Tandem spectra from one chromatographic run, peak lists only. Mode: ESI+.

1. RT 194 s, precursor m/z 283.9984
+ (<5%): m/z 45.035; 70.027; 73.026; 82.028; 89.060; 94.041; 119.035; 124.013; 137.068; 148.067; 177.068; 178.081; 179.018; 225.022; 243.004; 266.095
++ (5-20%): m/z 98.977
++++ (>50%): m/z 136.068

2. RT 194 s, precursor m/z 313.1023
++ (5-20%): m/z 54.910; 61.008; 63.030; 73.078; 92.954; 133.083; 137.037; 149.026; 154.109; 212.145; 212.922; 241.095; 284.310
+++ (20-50%): m/z 91.058; 98.977; 223.109; 235.117
++++ (>50%): m/z 136.066

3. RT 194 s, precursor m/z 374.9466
++ (5-20%): m/z 52.919; 104.041; 187.191; 212.999; 215.963; 232.943; 235.086; 246.857; 254.886; 255.958; 274.969; 305.686; 315.905; 337.241; 371.009
+++ (20-50%): m/z 59.062; 98.981
++++ (>50%): m/z 256.973

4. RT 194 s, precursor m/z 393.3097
++ (5-20%): m/z 94.066; 149.024; 168.195; 250.830; 251.088; 252.085; 253.734; 255.129; 256.984; 260.717; 268.952; 337.982; 343.667; 385.155
+++ (20-50%): m/z 267.006; 341.731
++++ (>50%): m/z 376.271; 393.309

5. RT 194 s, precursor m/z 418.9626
+++ (20-50%): m/z 52.054; 57.069; 71.090; 86.099; 137.104; 214.963; 296.948; 298.104; 298.908; 336.926; 338.194; 376.254; 393.295; 402.053
++++ (>50%): m/z 85.103; 149.031; 256.979; 260.960

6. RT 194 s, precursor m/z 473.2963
++ (5-20%): m/z 104.053; 147.843; 209.043; 240.027; 245.145; 295.786; 295.902; 298.983; 312.930; 342.217; 413.038; 414.951; 417.009
+++ (20-50%): m/z 263.155; 390.922
++++ (>50%): m/z 183.156; 211.153; 256.968

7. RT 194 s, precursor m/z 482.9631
++++ (>50%): m/z 183.160; 256.973; 258.966; 277.077; 288.902; 290.680; 296.945; 304.672; 314.937; 327.045; 338.985; 356.965; 378.966; 380.991; 382.045; 397.919; 401.008; 438.961

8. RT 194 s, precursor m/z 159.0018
+ (<5%): m/z 41.019; 43.962; 50.955; 52.951; 56.054; 56.964; 71.062; 81.047; 109.950; 111.866; 128.926; 130.066; 131.077; 132.087
++ (5-20%): m/z 54.989; 71.953; 76.931
++++ (>50%): m/z 98.980

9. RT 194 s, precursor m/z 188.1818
+++ (20-50%): m/z 42.036; 43.020; 44.018; 47.921; 49.028; 55.015; 64.955; 69.074; 76.932; 80.058; 81.045; 97.104; 98.974; 100.080; 142.026; 146.915; 171.055
++++ (>50%): m/z 72.084

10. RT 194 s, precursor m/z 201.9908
+++ (20-50%): m/z 54.988; 70.067; 71.028; 79.028; 84.002; 98.978; 99.986; 112.008; 120.056; 124.016; 145.171; 148.140; 156.036; 158.077; 159.856; 161.083
++++ (>50%): m/z 100.979; 102.970

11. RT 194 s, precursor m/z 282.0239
+ (<5%): m/z 71.953; 116.990; 118.016; 118.835; 136.890; 149.031; 156.927; 180.977; 198.985; 246.160; 264.994
++ (5-20%): m/z 71.058; 136.076; 137.071; 199.985; 259.006
+++ (20-50%): m/z 240.995
++++ (>50%): m/z 98.975

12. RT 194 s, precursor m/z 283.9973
+ (<5%): m/z 61.029; 71.014; 73.032; 81.055; 82.047; 89.061; 100.974; 108.025; 116.986; 119.041; 148.060; 241.001; 242.995; 266.095
++ (5-20%): m/z 98.977; 124.011; 137.071
++++ (>50%): m/z 136.066

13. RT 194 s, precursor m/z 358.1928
+ (<5%): m/z 71.956; 80.951; 83.055; 85.033; 86.098; 108.059; 109.101; 119.012; 154.939; 158.109; 172.948; 190.172; 196.952; 341.100
++ (5-20%): m/z 214.959; 274.990
+++ (20-50%): m/z 98.978
++++ (>50%): m/z 256.975

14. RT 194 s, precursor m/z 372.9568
++ (5-20%): m/z 56.966; 98.007; 98.975; 137.056; 187.028; 232.924; 235.119; 254.023; 258.979; 272.899; 279.118
+++ (20-50%): m/z 43.039; 196.950; 270.927; 274.985
++++ (>50%): m/z 214.961; 256.975; 312.935

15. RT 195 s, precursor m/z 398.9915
++ (5-20%): m/z 98.982; 109.109; 129.057; 136.061; 180.794; 185.002; 215.957; 222.851; 231.938; 240.993; 252.268; 254.942; 280.974; 293.198; 340.926
+++ (20-50%): m/z 214.957; 274.985
++++ (>50%): m/z 256.979

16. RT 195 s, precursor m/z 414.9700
+ (<5%): m/z 98.978; 103.057; 122.072; 210.959; 220.973; 256.169; 258.243; 265.836; 275.004; 295.214; 312.932; 332.932; 356.970; 392.142; 408.865
++ (5-20%): m/z 214.961; 296.952
++++ (>50%): m/z 256.979

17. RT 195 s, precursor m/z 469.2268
++ (5-20%): m/z 73.949; 99.865; 100.937; 103.934; 112.055; 157.007; 202.180; 274.971; 309.145; 310.897; 327.134; 332.199; 352.160; 360.028; 368.876
+++ (20-50%): m/z 256.979; 398.191
++++ (>50%): m/z 469.225

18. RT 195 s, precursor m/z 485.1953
+++ (20-50%): m/z 92.930; 171.823; 196.133; 229.041; 252.194; 264.239; 333.771; 334.902; 335.864; 368.137; 428.100; 456.403; 457.190; 457.395; 467.163; 469.243
++++ (>50%): m/z 399.299; 480.375

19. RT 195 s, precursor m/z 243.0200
++ (5-20%): m/z 54.038; 71.953; 77.938; 82.999; 102.974; 107.137; 141.995; 154.045; 161.028; 168.056
+++ (20-50%): m/z 99.980; 124.006; 154.937; 225.203; 226.870; 227.065
++++ (>50%): m/z 98.979; 100.975

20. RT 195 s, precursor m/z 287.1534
+++ (20-50%): m/z 47.076; 60.058; 86.099; 99.973; 102.967; 112.055; 114.907; 154.935; 167.046; 168.107; 173.864; 196.956; 204.961; 225.059; 226.978; 234.735
++++ (>50%): m/z 55.067; 98.981

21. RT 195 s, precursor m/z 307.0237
++ (5-20%): m/z 46.065; 104.939; 109.131; 110.987; 151.095; 158.997; 163.040; 163.894; 166.165; 181.028; 182.155; 189.011; 206.947; 211.027; 243.032; 246.877; 289.083
++++ (>50%): m/z 225.017

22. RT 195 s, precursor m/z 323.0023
+ (<5%): m/z 73.076; 104.994; 116.996; 134.057; 154.031; 168.078; 172.815; 176.829; 180.987; 196.984; 203.130; 216.991; 225.013; 240.260; 306.194
++ (5-20%): m/z 259.011
+++ (20-50%): m/z 98.978
++++ (>50%): m/z 240.995

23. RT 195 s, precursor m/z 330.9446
+++ (20-50%): m/z 85.101; 100.996; 148.087; 159.070; 176.961; 197.002; 206.018; 213.942; 214.965; 222.166; 228.909; 230.884; 248.990
++++ (>50%): m/z 59.061; 98.986; 240.995; 270.926; 312.937

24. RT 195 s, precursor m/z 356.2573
+ (<5%): m/z 89.860; 108.110; 126.005; 154.944; 155.067; 212.981; 220.061; 240.990
++ (5-20%): m/z 136.064; 137.992; 204.042; 214.965; 253.945; 274.985; 296.945; 297.054
+++ (20-50%): m/z 98.977
++++ (>50%): m/z 256.977

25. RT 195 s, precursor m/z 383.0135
+++ (20-50%): m/z 90.081; 98.981; 161.083; 164.870; 180.989; 186.928; 191.941; 236.917; 240.997; 251.186; 262.998; 280.983; 281.976; 298.007; 300.964; 322.976; 327.136
++++ (>50%): m/z 256.977

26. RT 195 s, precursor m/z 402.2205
++ (5-20%): m/z 87.945; 107.031; 110.115; 122.977; 146.066; 163.795; 174.062; 174.967; 180.227; 192.854; 221.776; 249.030; 256.806
+++ (20-50%): m/z 70.068; 229.160; 256.981
++++ (>50%): m/z 86.098; 116.075

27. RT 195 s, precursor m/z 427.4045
+++ (20-50%): m/z 86.094; 123.079; 144.104; 169.100; 215.988; 236.208; 245.219; 252.898; 270.157; 277.976; 282.975; 296.964; 301.108; 334.051; 338.359
++++ (>50%): m/z 72.083; 161.136; 410.369

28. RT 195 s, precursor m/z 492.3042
+++ (20-50%): m/z 147.051; 152.135; 172.789; 179.080; 180.071; 213.753; 249.197; 279.957; 283.011; 298.274; 300.050; 330.894; 334.876; 355.082; 358.174; 371.724
++++ (>50%): m/z 86.101; 256.970

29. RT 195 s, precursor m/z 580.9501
+++ (20-50%): m/z 151.119; 161.115; 210.784; 303.084; 340.960; 393.005; 395.070; 435.869; 438.932; 454.972; 471.563; 476.965; 478.934; 491.652; 494.976; 502.924; 520.937
++++ (>50%): m/z 536.946

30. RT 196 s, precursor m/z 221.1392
+++ (20-50%): m/z 56.050; 85.053; 91.051; 98.981; 105.044; 108.098; 109.075; 110.074; 112.926; 121.065; 152.092; 153.068; 153.827; 154.939; 158.084; 160.080; 204.086
++++ (>50%): m/z 102.972

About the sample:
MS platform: ABI Sciex 6600 TripleTOF
Study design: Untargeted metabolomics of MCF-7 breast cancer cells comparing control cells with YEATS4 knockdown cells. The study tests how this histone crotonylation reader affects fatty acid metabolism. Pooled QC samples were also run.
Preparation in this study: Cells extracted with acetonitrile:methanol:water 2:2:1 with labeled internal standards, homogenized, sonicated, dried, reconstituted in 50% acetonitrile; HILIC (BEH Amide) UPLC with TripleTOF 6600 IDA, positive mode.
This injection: run type: pooled QC; sample source: MCF-7 cell; chromatography: Reversed phase; ACQUITY UPLC BEH Amide (100 x 2.1mm,1.7um); material: Breast cancer cells
Dataset: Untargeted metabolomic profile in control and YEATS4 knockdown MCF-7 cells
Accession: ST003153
